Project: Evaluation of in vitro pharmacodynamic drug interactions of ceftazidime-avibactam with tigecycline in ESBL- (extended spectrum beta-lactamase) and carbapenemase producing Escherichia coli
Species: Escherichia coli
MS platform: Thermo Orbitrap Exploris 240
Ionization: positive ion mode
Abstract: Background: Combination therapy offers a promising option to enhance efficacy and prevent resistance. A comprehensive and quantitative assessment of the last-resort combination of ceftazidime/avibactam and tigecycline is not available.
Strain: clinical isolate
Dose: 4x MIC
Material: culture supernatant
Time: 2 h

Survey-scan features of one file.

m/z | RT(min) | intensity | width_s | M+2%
246.1810 | 11.04 | 1.1e6 | 6 | -
361.7005 | 11.04 | 1.1e6 | 9 | -
299.0998 | 11.04 | 8.6e5 | 19 | -
440.7389 | 11.04 | 6.8e5 | 10 | -
416.1770 | 11.04 | 6.3e5 | 6 | -
528.3131 | 11.05 | 5.9e6 | 7 | 4
499.2979 | 11.05 | 4.2e6 | 6 | -
442.2290 | 11.05 | 8.1e5 | 6 | -
748.3716 | 11.05 | 7.7e5 | 7 | -
515.2702 | 11.05 | 5.5e5 | 6 | -
472.2871 | 11.05 | 5.4e5 | 8 | -
559.3803 | 11.05 | 5.0e5 | 10 | -
488.3071 | 11.07 | 1.6e6 | 7 | -
415.1930 | 11.07 | 1.5e6 | 6 | -
612.3452 | 11.07 | 9.7e5 | 8 | -
514.2975 | 11.07 | 8.9e5 | 9 | -
737.3562 | 11.07 | 8.1e5 | 7 | -
201.0867 | 11.07 | 7.1e5 | 6 | -
409.2440 | 11.08 | 5.9e6 | 8 | -
260.1602 | 11.08 | 2.5e6 | 7 | -
458.2967 | 11.08 | 2.4e6 | 6 | -
343.2336 | 11.08 | 2.2e6 | 28 | -
440.2373 | 11.08 | 1.0e6 | 11 | -
203.1388 | 11.08 | 9.2e5 | 20 | -
568.2714 | 11.08 | 8.3e5 | 18 | -
72.0806 | 11.10 | 3.4e6 | 8 | -
362.1553 | 11.10 | 1.2e6 | 6 | -
485.3075 | 11.10 | 1.1e6 | 8 | -
189.0867 | 11.10 | 7.6e5 | 6 | -
584.2663 | 11.10 | 7.0e5 | 9 | -
302.1706 | 11.11 | 4.8e6 | 10 | -
331.2335 | 11.11 | 4.0e6 | 7 | -
618.3234 | 11.11 | 2.6e6 | 12 | 8
324.1183 | 11.11 | 8.0e5 | 8 | -
319.1396 | 11.13 | 5.0e6 | 9 | -
150.0581 | 11.13 | 3.1e6 | 5 | -
446.7350 | 11.13 | 2.9e6 | 12 | -
343.1608 | 11.13 | 1.9e6 | 18 | -
354.1147 | 11.13 | 1.5e6 | 8 | -
446.2426 | 11.13 | 1.5e6 | 11 | -
469.2763 | 11.13 | 5.8e5 | 8 | -
412.1710 | 11.14 | 4.7e6 | 6 | -
499.2503 | 11.14 | 1.3e6 | 7 | -
543.2400 | 11.14 | 9.0e5 | 11 | -
190.1184 | 11.16 | 2.9e6 | 7 | -
260.1893 | 11.16 | 8.7e5 | 5 | -
354.1768 | 11.16 | 8.3e5 | 7 | -
173.0918 | 11.16 | 6.7e5 | 8 | -
423.2597 | 11.16 | 5.7e5 | 11 | -
390.7130 | 11.16 | 5.5e5 | 13 | -
166.0860 | 11.17 | 6.1e6 | 186 | -
389.2390 | 11.17 | 1.4e6 | 7 | -
368.1471 | 11.17 | 6.1e5 | 9 | -
242.1860 | 11.19 | 1.7e6 | 10 | -
603.3338 | 11.19 | 1.6e6 | 17 | -
390.2112 | 11.21 | 1.6e6 | 11 | -
231.0973 | 11.21 | 6.3e5 | 13 | -
282.1786 | 11.21 | 5.4e5 | 8 | -
779.4140 | 11.21 | 5.2e5 | 9 | -
70.0650 | 11.22 | 4.0e6 | 17 | -
625.2934 | 11.22 | 5.4e5 | 14 | -
375.2234 | 11.24 | 3.3e6 | 7 | -
274.2123 | 11.24 | 2.3e6 | 8 | -
575.3977 | 11.24 | 5.3e5 | 6 | -
86.0963 | 11.25 | 6.0e6 | 49 | -
289.1999 | 11.25 | 3.2e6 | 7 | -
376.1711 | 11.27 | 3.3e6 | 8 | -
387.1871 | 11.27 | 1.6e6 | 11 | -
288.1936 | 11.27 | 9.4e5 | 6 | 19
690.4019 | 11.27 | 7.6e5 | 10 | -
201.0868 | 11.28 | 3.8e6 | 6 | -
313.1742 | 11.28 | 2.8e6 | 8 | -
604.2816 | 11.28 | 9.5e5 | 8 | -
167.0894 | 11.28 | 6.5e5 | 141 | -
369.2492 | 11.28 | 5.5e5 | 20 | -
625.3406 | 11.30 | 5.6e6 | 8 | 6
150.0581 | 11.30 | 3.6e6 | 16 | -
317.2179 | 11.30 | 2.2e6 | 8 | -
189.1232 | 11.30 | 1.0e6 | 166 | -
225.1231 | 11.30 | 8.4e5 | 11 | -
342.1768 | 11.31 | 4.3e6 | 7 | -
72.0806 | 11.31 | 3.4e6 | 6 | -
334.1795 | 11.31 | 2.0e6 | 9 | -
610.2818 | 11.31 | 1.4e6 | 29 | -
207.0974 | 11.31 | 1.1e6 | 9 | -
240.0978 | 11.31 | 1.0e6 | 6 | -
665.3606 | 11.31 | 8.1e5 | 6 | 85
223.0746 | 11.31 | 5.6e5 | 7 | -
584.3393 | 11.33 | 1.7e6 | 8 | -
321.1919 | 11.33 | 1.0e6 | 12 | -
388.1824 | 11.33 | 7.0e5 | 13 | -
410.1642 | 11.33 | 6.0e5 | 6 | -
330.2020 | 11.33 | 5.7e5 | 10 | -
375.2058 | 11.34 | 1.9e6 | 11 | -
601.3408 | 11.34 | 1.7e6 | 7 | -
641.3758 | 11.34 | 1.1e6 | 15 | -
746.3819 | 11.36 | 1.3e6 | 8 | 10
375.2347 | 11.37 | 1.1e6 | 8 | -
472.2034 | 11.37 | 5.7e5 | 11 | -
255.1338 | 11.37 | 5.6e5 | 10 | -
148.0602 | 11.39 | 3.6e6 | 7 | -
558.3238 | 11.39 | 2.8e6 | 7 | 4
486.2917 | 11.39 | 1.7e6 | 9 | -
156.1493 | 11.39 | 5.1e5 | 14 | -
218.1133 | 11.41 | 1.8e6 | 6 | -
241.0793 | 11.41 | 1.4e6 | 6 | -
451.2294 | 11.41 | 6.9e5 | 7 | -
417.2451 | 11.41 | 6.0e5 | 14 | -
72.0806 | 11.42 | 3.6e6 | 13 | -
90.0548 | 11.42 | 3.0e6 | 6 | -
320.1448 | 11.44 | 7.3e5 | 8 | -
256.1423 | 11.44 | 5.0e5 | 10 | -
408.2219 | 11.45 | 8.0e5 | 7 | -
156.0766 | 11.45 | 7.6e5 | 12 | -
501.2298 | 11.45 | 6.7e5 | 11 | -
237.1344 | 11.45 | 5.4e5 | 11 | -
440.7393 | 11.45 | 5.1e5 | 17 | -
403.2296 | 11.47 | 4.5e6 | 7 | 3
277.1268 | 11.47 | 5.9e5 | 11 | -
558.2510 | 11.47 | 5.5e5 | 7 | -
802.8430 | 11.47 | 5.2e5 | 10 | -
276.1188 | 11.47 | 5.2e5 | 7 | -
476.2821 | 11.48 | 5.1e6 | 7 | 4
356.1925 | 11.48 | 8.8e5 | 13 | -
312.1663 | 11.48 | 6.8e5 | 9 | -
278.1528 | 11.50 | 1.1e6 | 8 | -
440.1660 | 11.50 | 9.0e5 | 6 | -
376.1711 | 11.50 | 7.9e5 | 7 | -
84.0806 | 11.50 | 5.2e5 | 23 | -
472.2144 | 11.51 | 1.3e6 | 6 | -
74.0599 | 11.51 | 1.1e6 | 11 | -
517.2246 | 11.51 | 7.7e5 | 9 | -
402.2455 | 11.51 | 7.4e5 | 12 | -
259.1288 | 11.51 | 6.4e5 | 7 | -
564.2380 | 11.51 | 6.3e5 | 12 | -
601.7926 | 11.51 | 5.3e5 | 11 | -
346.2273 | 11.53 | 1.1e6 | 10 | -
147.1126 | 11.53 | 9.1e5 | 9 | -
643.3516 | 11.53 | 6.4e5 | 8 | -
260.2037 | 11.54 | 1.8e6 | 13 | -
485.2348 | 11.54 | 1.4e6 | 13 | -
632.3352 | 11.54 | 8.0e5 | 6 | -
296.1092 | 11.54 | 6.1e5 | 9 | -
260.1381 | 11.54 | 5.7e5 | 6 | -
253.0854 | 11.54 | 5.6e5 | 8 | -
242.1861 | 11.56 | 4.3e6 | 13 | -
519.3858 | 11.56 | 2.6e6 | 7 | 6
602.3246 | 11.56 | 1.6e6 | 7 | -
282.1785 | 11.56 | 1.5e6 | 9 | -
373.2442 | 11.56 | 7.3e5 | 8 | -
587.3387 | 11.56 | 6.7e5 | 6 | -
207.0973 | 11.56 | 6.7e5 | 8 | -
84.0806 | 11.56 | 6.3e5 | 16 | -
597.3344 | 11.58 | 5.0e6 | 8 | 4
261.1937 | 11.58 | 2.8e6 | 12 | -
542.2561 | 11.58 | 1.9e6 | 13 | -
86.0947 | 11.58 | 7.2e5 | 12 | -
65.0496 | 11.58 | 6.5e5 | 13 | -
150.0581 | 11.59 | 3.3e6 | 7 | -
90.0548 | 11.59 | 3.0e6 | 17 | -
810.3610 | 11.59 | 2.1e6 | 12 | -
554.3036 | 11.59 | 1.7e6 | 7 | -
294.1669 | 11.59 | 1.5e6 | 12 | -
129.1021 | 11.59 | 7.7e5 | 14 | -
604.2812 | 11.59 | 6.0e5 | 7 | -
379.2084 | 11.61 | 8.7e5 | 9 | -
260.2082 | 11.61 | 7.5e5 | 11 | -
416.1659 | 11.61 | 6.3e5 | 7 | -
205.0817 | 11.62 | 2.0e6 | 7 | -
630.2715 | 11.62 | 7.2e5 | 8 | -
248.1241 | 11.62 | 6.9e5 | 8 | -
416.2611 | 11.62 | 5.3e5 | 7 | -
70.0650 | 11.64 | 3.5e6 | 7 | -
74.0599 | 11.64 | 1.2e6 | 97 | -
357.2493 | 11.64 | 1.1e6 | 16 | -
811.3631 | 11.64 | 8.6e5 | 14 | -
352.0628 | 11.64 | 6.8e5 | 7 | -
271.0897 | 11.65 | 3.8e6 | 7 | -
497.2082 | 11.65 | 1.3e6 | 6 | -
250.1053 | 11.65 | 1.1e6 | 6 | -
287.0637 | 11.65 | 7.1e5 | 7 | -
514.2866 | 11.65 | 6.8e5 | 6 | -
472.2873 | 11.65 | 5.9e5 | 19 | -
118.0861 | 11.67 | 4.4e6 | 7 | -
375.2234 | 11.68 | 4.5e6 | 6 | -
504.2769 | 11.68 | 2.2e6 | 8 | -
213.0868 | 11.68 | 7.6e5 | 6 | -
417.2452 | 11.70 | 2.5e6 | 9 | -
497.2824 | 11.70 | 2.1e6 | 6 | -
257.1607 | 11.70 | 1.2e6 | 7 | -
350.1555 | 11.70 | 9.7e5 | 6 | -
374.1555 | 11.70 | 8.1e5 | 8 | -
249.1450 | 11.71 | 2.7e6 | 8 | -
104.0704 | 11.71 | 2.6e6 | 53 | -
418.2180 | 11.73 | 2.6e6 | 8 | -
362.1555 | 11.73 | 1.8e6 | 13 | -
317.1452 | 11.73 | 1.0e6 | 7 | -
573.2507 | 11.73 | 8.8e5 | 10 | -
189.0868 | 11.73 | 8.6e5 | 7 | -
444.2812 | 11.73 | 5.9e5 | 8 | -
